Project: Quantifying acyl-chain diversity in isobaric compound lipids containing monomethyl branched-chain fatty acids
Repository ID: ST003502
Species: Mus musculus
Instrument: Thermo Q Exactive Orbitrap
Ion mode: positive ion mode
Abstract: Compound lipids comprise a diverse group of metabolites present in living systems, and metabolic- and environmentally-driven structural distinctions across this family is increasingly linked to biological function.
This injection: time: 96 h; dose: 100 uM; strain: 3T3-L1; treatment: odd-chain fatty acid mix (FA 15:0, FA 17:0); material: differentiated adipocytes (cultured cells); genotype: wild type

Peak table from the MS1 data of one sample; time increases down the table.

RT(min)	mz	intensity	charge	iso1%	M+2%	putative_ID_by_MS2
24.90	852.797	3.9e6	1	42	-
24.99	436.342	3.5e6	-	-	-
25.00	910.785	9.1e6	1	69	29	TG 55:6, C58H100O6 [M+NH4]+
25.00	464.373	4.8e6	1	32	6
25.00	492.404	3.6e6	1	33	9
25.01	884.769	2.2e7	1	63	-	C56H102NO6+
25.04	783.726	3.3e6	-	-	-
25.06	865.724	1.7e7	1	56	19
25.06	888.801	9.3e6	1	59	-
25.07	860.769	3.2e8	1	61	23	TG 51:3, C54H98O6 [M+NH4]+
25.07	922.785	1.2e7	1	69	31
25.07	944.863	5.2e6	1	59	21
25.07	589.518	3.3e6	1	41	-	C38H69O4+
25.09	930.848	1.1e7	1	67	18
25.09	575.503	6.1e6	1	45	-
25.10	1656.429	3.5e6	1	118	75
25.12	904.832	3.5e7	1	64	19
25.12	876.800	1.0e7	1	59	-
25.13	834.754	1.2e9	1	59	19	TG 49:2, C52H96O6 [M+NH4]+
25.13	839.708	3.3e7	1	56	16
25.13	890.816	2.2e7	1	57	-
25.13	918.847	1.9e7	1	62	19
25.13	896.769	1.7e7	1	70	-	TG 54:6, C57H98O6 [M+NH4]+
25.13	563.503	1.6e7	1	37	9	C36H67O4+
25.13	561.487	8.0e6	1	50	-	C36H65O4+
25.14	855.684	3.1e6	-	-	-
25.16	1630.415	3.9e6	1	106	59
25.19	808.739	1.1e9	1	56	17
25.19	878.816	3.5e7	1	59	18
25.19	864.800	2.0e7	1	65	-
25.19	892.831	1.8e7	1	54	20
25.19	535.472	1.8e7	1	39	-	C34H63O4+
25.19	549.487	1.8e7	1	41	-	C35H66O5 [M+H-H2O]+
25.20	813.693	2.5e7	1	60	19
25.20	886.785	1.5e7	1	58	-	TG 53:4, C56H100O6 [M+NH4]+
25.20	537.488	1.3e7	1	41	7
25.20	523.472	5.3e6	1	42	-	C33H63O4+
25.20	829.667	4.1e6	1	44	22
25.23	782.723	2.2e8	1	53	15	TG 45:0, C48H92O6 [M+NH4]+
25.23	852.799	9.8e6	1	54	20
25.23	509.456	4.2e6	1	35	-	C32H61O4+
25.24	787.677	3.9e6	1	59	20
25.26	820.738	6.4e7	1	57	-
25.26	794.723	2.7e7	1	53	-
25.26	847.757	2.2e7	-	-	-
25.26	806.724	1.3e7	1	53	-
25.26	818.723	9.2e6	1	62	-
25.26	792.708	7.7e6	1	58	-
25.26	832.738	7.0e6	-	-	-
25.26	780.708	5.3e6	-	-	-
25.26	884.770	4.4e6	1	52	-
25.33	924.801	1.1e7	1	71	28	TG 56:6, C59H102O6 [M+NH4]+
25.36	478.389	8.0e6	-	-	-
25.36	464.373	4.5e6	-	-	-
25.36	492.404	3.4e6	1	36	8	C30H54NO4+
25.37	898.785	2.9e7	1	63	-
25.40	874.785	4.0e8	1	63	22
25.40	879.740	2.1e7	1	55	17
25.40	902.816	1.0e7	1	69	-
25.40	930.848	8.1e6	1	62	-
25.40	958.879	6.3e6	1	70	28
25.40	916.832	4.8e6	1	70	-
25.42	944.863	1.2e7	1	68	26
25.42	603.534	3.2e6	1	42	16
25.44	1684.460	3.3e6	1	114	89
25.46	904.832	2.0e7	1	66	-
25.46	821.742	3.3e6	-	-	-
25.47	848.770	1.3e9	1	60	20	TG 50:2, C53H98O6 [M+NH4]+
25.47	918.848	3.7e7	1	65	21
25.47	853.724	3.1e7	1	52	16	C53H98NaO6+
25.47	932.863	1.9e7	1	58	22
25.47	575.503	1.3e7	1	49	-
25.47	890.816	1.1e7	1	61	-
25.49	577.519	1.7e7	1	44	9
25.49	880.776	6.7e6	1	67	18
25.49	910.785	4.1e6	1	80	-	C58H104NO6+
25.51	901.803	8.0e6	-	-	-
25.51	563.503	6.8e6	1	41	8	C36H68O5 [M+H-H2O]+
25.51	1658.445	4.0e6	1	114	54
25.53	549.487	4.6e7	1	41	-	C35H65O4+
25.54	822.755	1.6e9	1	57	17	TG 48:1, C51H96O6 [M+NH4]+
25.54	892.832	3.5e7	1	63	21
25.54	878.816	2.1e7	1	53	-
25.54	552.507	7.5e6	-	-	-
25.56	906.847	1.8e7	1	61	25
25.56	1627.474	3.4e6	1	122	57
25.56	843.683	3.1e6	1	51	34
25.57	827.709	2.8e7	1	53	19
25.57	1632.430	3.9e6	1	124	86
25.59	551.504	1.8e7	-	-	-
25.59	523.472	1.2e7	1	42	8	C33H63O4+
25.59	834.753	1.2e7	1	53	-
25.59	808.739	1.0e7	1	56	-
25.59	820.739	9.4e6	1	45	-	TG 48:2, C51H94O6 [M+NH4]+
25.59	537.488	6.5e6	1	35	9	C34H65O4+
25.59	846.754	4.1e6	1	52	-
25.59	794.723	3.7e6	1	44	-
25.60	796.739	3.8e8	1	54	16	TG 46:0, C49H94O6 [M+NH4]+
25.60	866.816	1.4e7	1	57	18
25.61	852.799	9.0e6	1	55	14
25.61	880.829	8.0e6	1	54	18
25.63	801.694	6.3e6	1	56	16
25.63	804.744	3.8e6	1	55	17	C51H98NO5+
25.70	900.799	1.2e7	-	-	-
25.74	912.801	9.7e6	1	72	-	TG 55:5, C58H102O6 [M+NH4]+
25.74	893.756	8.1e6	1	54	17
25.76	888.800	1.4e8	1	61	25	TG 53:3, C56H102O6 [M+NH4]+
25.76	886.785	1.6e7	1	62	-
25.76	882.790	6.8e6	1	59	21	C57H104NO5+
25.76	916.831	4.5e6	1	60	-
25.76	944.864	3.1e6	-	-	-
25.77	810.754	1.7e7	-	-	-
25.77	958.879	3.8e6	1	73	25
25.79	856.776	3.2e6	1	58	23
25.80	904.832	8.2e6	1	65	-
25.80	589.518	4.5e6	1	42	-	C38H69O4+
25.82	862.785	6.8e8	1	60	21	TG 51:2, C54H100O6 [M+NH4]+
25.82	867.740	3.0e7	1	60	17
25.82	932.863	2.5e7	1	65	24
25.82	946.879	1.5e7	1	70	22
25.82	918.847	1.4e7	1	63	-
25.82	894.790	4.0e6	1	66	-	C58H104NO5+
25.82	1712.492	3.5e6	1	111	65
25.82	883.715	3.2e6	1	70	28	C54H100KO6+
25.83	926.815	4.6e6	1	57	30
25.84	1686.477	3.3e6	1	101	72
25.86	924.800	4.0e6	1	77	-	C59H106NO6+
25.87	577.518	9.5e6	1	38	9	C37H69O4+
25.89	841.724	2.6e7	-	-	-	C52H98O6 [M+Na]+
25.89	892.832	2.3e7	1	55	-
25.89	563.503	2.0e7	1	42	-	C36H67O4+
25.89	920.863	1.9e7	1	60	24
25.89	843.731	4.3e6	1	23	-
25.90	836.770	1.1e9	1	59	19	TG 49:1, C52H98O6 [M+NH4]+
25.90	906.847	4.0e7	1	60	18
25.90	879.819	7.0e6	-	-	-
25.90	549.487	6.5e6	1	38	-	C35H65O4+
25.90	868.775	6.4e6	1	73	28
25.90	1660.461	4.3e6	1	103	63
25.90	857.699	3.5e6	1	60	27	C52H98KO6+
25.93	842.727	1.4e7	-	-	-
25.94	806.760	9.1e6	1	55	19	C51H96O5 [M+NH4]+
25.96	551.503	1.1e7	1	38	8	C35H67O4+
25.96	894.845	1.0e7	1	63	24
25.97	810.754	5.5e8	1	56	17
25.97	880.831	2.0e7	1	63	19
25.97	537.487	1.9e7	1	33	7	C34H65O4+
25.97	866.814	1.3e7	1	53	18
25.97	815.709	1.3e7	1	50	17
25.97	535.508	8.0e6	1	42	-
25.97	565.519	5.7e6	1	39	-
25.97	1634.446	3.7e6	1	116	69
25.97	818.759	3.5e6	1	51	-
25.99	875.788	8.2e6	-	-	-
25.99	780.743	6.7e6	1	59	15	C49H94O5 [M+NH4]+
25.99	853.803	3.5e6	1	44	15
25.99	820.737	3.4e6	1	61	-
26.04	792.743	4.7e6	1	57	17	C50H98NO5+
26.04	509.492	4.0e6	-	-	-	C33H65O3+
26.06	914.816	5.0e6	1	66	-	TG 55:4, C58H104O6 [M+NH4]+
26.09	436.342	3.4e6	1	28	6
26.10	926.816	8.9e6	1	69	-	C59H108NO6+
26.10	907.771	8.0e6	1	59	17
26.10	930.847	4.8e6	1	63	-
26.12	902.816	1.3e8	1	65	26	TG 54:3, C57H104O6 [M+NH4]+
26.12	896.807	3.2e6	1	69	24
26.13	900.801	1.3e7	1	64	-
26.15	603.534	6.4e6	1	38	-	C39H71O4+
26.17	876.801	6.2e8	1	62	21	TG 52:2, C55H102O6 [M+NH4]+
26.17	946.879	2.1e7	1	64	22
26.17	932.863	1.3e7	1	57	-	C59H114NO6+
26.17	960.895	1.2e7	1	68	28
26.17	918.848	7.1e6	1	71	-
26.17	870.791	5.1e6	1	56	17
26.19	881.756	2.1e7	1	61	18
26.19	908.806	5.5e6	1	77	22	C59H106NO5+
26.22	1714.508	3.2e6	1	114	71
26.25	577.519	3.4e7	1	38	-	C37H69O4+
26.25	855.740	3.1e7	1	60	15
26.25	892.831	1.2e7	1	61	-
26.25	1688.493	5.7e6	1	86	68
26.25	871.714	3.7e6	1	62	24
26.26	850.786	1.2e9	1	59	19
26.26	920.863	3.7e7	1	63	21
26.26	906.847	2.2e7	1	66	-
26.26	934.878	1.9e7	1	64	25
26.27	882.790	9.9e6	1	69	26	C57H104NO5+
26.27	820.775	6.3e6	1	65	17
26.27	820.738	4.7e6	-	-	-
26.27	563.503	4.2e6	1	39	-	C36H67O4+
26.32	549.523	3.4e6	1	43	-
26.33	551.503	3.3e7	1	39	8	C35H67O4+
26.33	894.847	2.6e7	1	60	23
26.33	867.819	5.8e6	1	23	7
26.33	1662.476	3.5e6	1	116	68
26.35	824.770	6.8e8	1	57	17
26.35	880.831	1.5e7	1	66	18
26.35	908.862	1.3e7	1	57	22
26.36	832.774	5.3e6	1	57	-	C53H98O5 [M+NH4]+
26.38	829.725	1.4e7	1	59	19
